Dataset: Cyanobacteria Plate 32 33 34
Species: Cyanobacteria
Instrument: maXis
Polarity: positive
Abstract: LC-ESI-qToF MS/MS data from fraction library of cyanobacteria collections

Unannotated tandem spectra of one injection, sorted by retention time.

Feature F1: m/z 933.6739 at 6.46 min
m/z (Th);Abundance
205.1178;4
341.0967;6
341.2060;100
342.2108;18
343.2100;5
632.4211;9
633.4282;6
637.4395;36
638.4401;17
639.4448;5

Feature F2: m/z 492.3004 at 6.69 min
m/z (Th);Abundance
240.0808;11
405.2549;13
413.1976;10
492.2988;100

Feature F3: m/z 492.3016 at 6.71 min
m/z (Th);Abundance
155.0703;33
379.1740;25
492.3006;100

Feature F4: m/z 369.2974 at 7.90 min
m/z (Th);Abundance
327.2309;6
369.2972;100

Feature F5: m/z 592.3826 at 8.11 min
m/z (Th);Abundance
105.0315;29
149.0596;100
150.0620;23
151.0673;4
165.0932;4
240.0806;4
282.1581;4
463.2325;5
464.2311;5
592.3834;52

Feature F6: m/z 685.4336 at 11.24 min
m/z (Th);Abundance
515.7761;5
685.4314;100

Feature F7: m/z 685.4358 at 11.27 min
m/z (Th);Abundance
665.4556;4
685.4357;100

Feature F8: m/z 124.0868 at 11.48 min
m/z (Th);Abundance
107.0631;5
124.0869;100
